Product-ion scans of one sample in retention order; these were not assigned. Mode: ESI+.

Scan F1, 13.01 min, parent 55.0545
- 51.023 <2>
- 53.003 <20>
- 53.039 <34>
- 55.055 <100>

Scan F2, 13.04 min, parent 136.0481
- 77.977 <11>
- 91.054 <100>
- 136.048 <50>

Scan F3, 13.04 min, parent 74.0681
- 56.050 <18>
- 56.058 <100>
- 57.034 <10>
- 57.045 <7>
- 59.521 <19>
- 68.526 <12>
- 71.029 <13>

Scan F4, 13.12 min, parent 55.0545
- 53.003 <18>
- 53.039 <34>
- 55.055 <100>

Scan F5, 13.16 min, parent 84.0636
- 56.050 <100>
- 56.058 <29>

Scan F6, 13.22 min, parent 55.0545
- 50.006 <1>
- 51.023 <1>
- 53.003 <18>
- 53.039 <36>
- 55.055 <100>

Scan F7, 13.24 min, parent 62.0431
- 53.091 <3>
- 62.043 <100>

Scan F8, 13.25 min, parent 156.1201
- 59.031 <1>
- 72.937 <15>
- 73.937 <6>
- 77.042 <9>
- 81.000 <2>
- 87.063 <2>
- 90.948 <9>
- 91.948 <4>
- 93.037 <5>
- 105.073 <100>
- 108.958 <2>
- 113.964 <18>
- 114.966 <18>
- 115.094 <2>
- 115.963 <1>
- 121.068 <2>
- 123.083 <4>
- 126.126 <1>
- 128.089 <1>
- 131.974 <13>
- 132.977 <14>
- 133.104 <36>
- 147.119 <2>

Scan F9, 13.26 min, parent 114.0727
- 55.935 <1>
- 71.029 <2>
- 72.081 <2>
- 72.937 <100>
- 73.047 <4>
- 86.071 <7>
- 90.948 <61>
- 91.057 <19>
- 104.082 <2>
- 108.958 <15>

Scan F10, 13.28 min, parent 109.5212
- 67.054 <8>
- 72.937 <3>
- 77.999 <5>
- 81.070 <2>
- 86.006 <4>
- 87.004 <100>
- 90.948 <3>
- 96.009 <24>

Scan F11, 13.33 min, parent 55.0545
- 51.023 <2>
- 53.003 <20>
- 53.039 <34>
- 55.055 <100>

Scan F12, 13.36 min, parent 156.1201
- 72.937 <22>
- 73.938 <9>
- 75.026 <1>
- 77.042 <10>
- 81.000 <1>
- 87.062 <2>
- 90.948 <11>
- 91.948 <6>
- 92.079 <1>
- 93.037 <5>
- 105.073 <100>
- 108.958 <3>
- 109.959 <1>
- 113.964 <26>
- 114.966 <21>
- 115.093 <2>
- 121.068 <3>
- 123.083 <4>
- 128.089 <2>
- 131.974 <18>
- 132.976 <20>
- 133.104 <38>
- 147.120 <1>
- 156.120 <1>

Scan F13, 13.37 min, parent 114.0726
- 72.937 <100>
- 73.047 <3>
- 86.071 <4>
- 90.948 <47>
- 91.057 <9>
- 108.958 <9>

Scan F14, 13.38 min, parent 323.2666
- 92.080 <3>
- 140.888 <2>
- 169.058 <6>
- 185.205 <2>
- 221.881 <3>
- 262.214 <100>
- 264.231 <3>
- 306.167 <4>
- 308.242 <3>
- 323.266 <49>

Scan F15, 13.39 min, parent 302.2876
- 74.977 <1>
- 86.112 <1>
- 129.066 <2>
- 130.050 <4>
- 131.053 <3>
- 164.828 <1>
- 240.232 <15>
- 241.235 <100>
- 284.209 <2>
- 302.287 <17>

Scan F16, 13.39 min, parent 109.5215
- 67.054 <2>
- 72.937 <3>
- 77.999 <4>
- 86.006 <4>
- 87.004 <100>
- 90.947 <2>
- 95.012 <1>
- 96.009 <30>

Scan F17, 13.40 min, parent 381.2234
- 51.044 <2>
- 57.987 <2>
- 237.145 <3>
- 286.016 <2>
- 295.150 <5>
- 381.224 <100>

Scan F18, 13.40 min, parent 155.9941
- 59.031 <1>
- 62.990 <1>
- 72.937 <17>
- 73.938 <9>
- 75.026 <1>
- 77.042 <10>
- 81.000 <2>
- 87.062 <2>
- 90.948 <12>
- 91.948 <5>
- 93.036 <5>
- 105.073 <100>
- 108.958 <3>
- 109.959 <1>
- 113.964 <27>
- 114.966 <22>
- 115.093 <2>
- 121.068 <3>
- 123.083 <3>
- 128.089 <2>
- 131.974 <14>
- 132.976 <18>
- 133.104 <31>

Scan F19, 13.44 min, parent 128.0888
- 55.055 <2>
- 57.045 <2>
- 59.031 <4>
- 62.990 <11>
- 75.026 <4>
- 77.042 <90>
- 79.021 <4>
- 80.050 <2>
- 81.000 <15>
- 82.065 <15>
- 83.086 <2>
- 85.007 <15>
- 86.060 <2>
- 87.062 <4>
- 93.037 <36>
- 94.012 <6>
- 95.052 <4>
- 96.995 <6>
- 100.057 <3>
- 100.075 <5>
- 104.951 <3>
- 105.073 <100>
- 110.060 <4>
- 113.964 <2>
- 121.068 <3>
- 123.083 <3>
- 128.089 <7>

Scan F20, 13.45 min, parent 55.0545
- 51.023 <2>
- 53.003 <18>
- 53.039 <40>
- 55.055 <100>

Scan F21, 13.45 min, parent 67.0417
- 53.002 <22>
- 62.657 <18>
- 65.039 <100>

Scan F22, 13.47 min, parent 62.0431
- 52.938 <3>
- 55.480 <3>
- 60.036 <3>
- 60.451 <3>
- 62.043 <100>

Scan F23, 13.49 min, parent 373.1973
- 51.973 <2>
- 56.023 <2>
- 121.880 <3>
- 138.101 <3>
- 217.081 <21>
- 273.106 <16>
- 273.308 <3>
- 332.191 <4>
- 355.186 <12>
- 373.199 <100>

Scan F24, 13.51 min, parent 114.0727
- 72.937 <100>
- 73.047 <4>
- 86.071 <5>
- 90.948 <50>
- 91.057 <11>
- 104.082 <1>
- 108.958 <9>

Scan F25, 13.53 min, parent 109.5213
- 67.054 <7>
- 72.937 <3>
- 77.998 <4>
- 81.070 <2>
- 86.006 <4>
- 87.004 <100>
- 90.948 <3>
- 96.009 <28>

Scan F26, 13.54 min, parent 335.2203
- 67.054 <4>
- 69.070 <4>
- 71.085 <4>
- 79.054 <3>
- 81.070 <7>
- 83.049 <3>
- 87.044 <4>
- 91.054 <4>
- 93.070 <5>
- 95.086 <5>
- 99.081 <4>
- 111.044 <3>
- 115.038 <3>
- 117.069 <4>
- 119.085 <4>
- 121.065 <3>
- 121.101 <6>
- 129.070 <3>
- 131.085 <3>
- 133.101 <5>
- 135.117 <3>
- 163.148 <4>
- 184.073 <4>
- 189.164 <4>
- 191.143 <14>
- 201.127 <5>
- 219.137 <3>
- 253.193 <3>
- 267.062 <3>
- 271.206 <5>
- 281.190 <4>
- 289.214 <5>
- 291.194 <4>
- 299.200 <18>
- 317.210 <34>
- 335.219 <100>

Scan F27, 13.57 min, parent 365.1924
- 64.033 <5>
- 71.086 <6>
- 78.057 <5>
- 108.018 <14>
- 109.012 <5>
- 126.052 <10>
- 161.133 <13>
- 184.073 <11>
- 195.099 <19>
- 262.215 <13>
- 290.150 <7>
- 303.192 <7>
- 307.272 <16>
- 365.192 <100>

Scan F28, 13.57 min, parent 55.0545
- 53.003 <19>
- 53.039 <40>
- 55.055 <100>

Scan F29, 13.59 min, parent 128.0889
- 57.045 <1>
- 59.031 <6>
- 59.931 <1>
- 61.011 <2>
- 62.990 <14>
- 65.006 <1>
- 75.026 <5>
- 77.042 <99>
- 78.984 <1>
- 79.021 <4>
- 81.000 <14>
- 82.065 <11>
- 83.085 <3>
- 85.007 <10>
- 86.060 <1>
- 87.062 <3>
- 93.037 <35>
- 94.012 <2>
- 95.016 <1>
- 95.052 <3>
- 96.995 <4>
- 100.058 <2>
- 100.076 <3>
- 104.951 <2>
- 105.073 <100>
- 109.031 <1>
- 110.060 <2>
- 111.047 <2>
- 111.092 <3>
- 121.068 <3>
- 123.083 <3>
- 128.089 <8>

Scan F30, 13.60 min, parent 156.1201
- 59.031 <1>
- 62.990 <1>
- 72.937 <9>
- 73.937 <4>
- 75.026 <1>
- 77.042 <9>
- 81.000 <1>
- 87.062 <3>
- 90.948 <5>
- 91.948 <2>
- 93.037 <5>
- 105.073 <100>
- 108.958 <1>
- 113.964 <10>
- 114.965 <10>
- 115.094 <2>
- 121.068 <3>
- 123.083 <3>
- 128.089 <1>
- 131.974 <5>
- 132.976 <7>
- 133.104 <36>
- 156.121 <1>

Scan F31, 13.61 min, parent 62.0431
- 62.037 <64>
- 62.043 <100>
- 62.049 <13>

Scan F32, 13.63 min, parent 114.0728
- 72.081 <1>
- 72.937 <100>
- 73.047 <4>
- 86.071 <7>
- 90.948 <52>
- 91.057 <14>
- 104.082 <1>
- 108.958 <11>

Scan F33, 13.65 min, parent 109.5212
- 67.054 <2>
- 72.937 <4>
- 77.998 <3>
- 81.070 <1>
- 86.006 <3>
- 87.004 <100>
- 90.947 <2>
- 95.012 <1>
- 96.009 <28>

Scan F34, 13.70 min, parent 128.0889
- 57.045 <1>
- 59.031 <6>
- 61.011 <3>
- 62.990 <11>
- 75.026 <6>
- 77.042 <94>
- 79.021 <4>
- 81.000 <15>
- 82.065 <6>
- 83.085 <1>
- 85.007 <6>
- 86.096 <1>
- 87.062 <3>
- 93.037 <33>
- 94.012 <2>
- 95.016 <2>
- 95.052 <3>
- 96.995 <6>
- 100.058 <2>
- 100.076 <2>
- 104.952 <2>
- 105.073 <100>
- 109.031 <2>
- 110.060 <1>
- 111.047 <1>
- 121.068 <4>
- 123.083 <4>
- 128.089 <8>

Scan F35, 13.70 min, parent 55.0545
- 51.023 <1>
- 53.003 <18>
- 53.039 <35>
- 55.055 <100>

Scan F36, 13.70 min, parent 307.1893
- 57.034 <5>
- 67.054 <6>
- 71.086 <4>
- 79.054 <3>
- 81.070 <10>
- 83.085 <5>
- 97.101 <5>
- 107.085 <3>
- 109.065 <11>
- 121.065 <18>
- 121.102 <5>
- 123.080 <4>
- 125.096 <6>
- 131.085 <6>
- 135.080 <9>
- 145.101 <5>
- 147.081 <4>
- 159.080 <13>
- 161.096 <4>
- 163.075 <8>
- 165.090 <4>
- 173.096 <7>
- 215.142 <5>
- 218.120 <4>
- 219.137 <9>
- 233.153 <9>
- 238.076 <6>
- 247.168 <6>
- 257.119 <4>
- 261.185 <16>
- 271.172 <8>
- 289.179 <65>
- 307.187 <100>

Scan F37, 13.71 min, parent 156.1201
- 59.031 <2>
- 62.990 <1>
- 72.937 <5>
- 73.938 <3>
- 77.042 <10>
- 87.062 <3>
- 90.948 <3>
- 91.948 <1>
- 93.037 <5>
- 105.073 <100>
- 113.964 <6>
- 114.965 <6>
- 115.094 <2>
- 121.068 <3>
- 123.083 <4>
- 128.089 <1>
- 131.974 <4>
- 132.976 <5>
- 133.104 <35>
- 147.120 <1>

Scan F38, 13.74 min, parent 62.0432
- 55.537 <3>
- 56.723 <3>
- 62.043 <100>

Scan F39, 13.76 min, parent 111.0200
- 55.054 <2>
- 57.935 <2>
- 69.070 <1>
- 70.065 <4>
- 78.999 <2>
- 83.049 <1>
- 87.004 <9>
- 88.004 <66>
- 96.009 <4>
- 97.009 <100>
- 98.011 <1>
- 106.015 <15>
- 109.027 <2>

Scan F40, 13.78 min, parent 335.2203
- 57.070 <3>
- 67.054 <4>
- 69.070 <3>
- 71.085 <4>
- 81.070 <7>
- 83.085 <4>
- 85.071 <3>
- 93.070 <4>
- 103.112 <3>
- 105.070 <4>
- 109.102 <4>
- 109.126 <3>
- 111.044 <4>
- 119.086 <6>
- 121.064 <4>
- 123.080 <5>
- 131.085 <4>
- 139.076 <4>
- 149.096 <4>
- 151.113 <4>
- 165.127 <4>
- 184.074 <6>
- 205.157 <4>
- 261.878 <4>
- 270.982 <6>
- 281.189 <6>
- 299.199 <15>
- 317.211 <24>
- 335.219 <100>

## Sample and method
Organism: Homo sapiens
Method: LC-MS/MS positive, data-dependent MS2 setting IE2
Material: breast milk
Project: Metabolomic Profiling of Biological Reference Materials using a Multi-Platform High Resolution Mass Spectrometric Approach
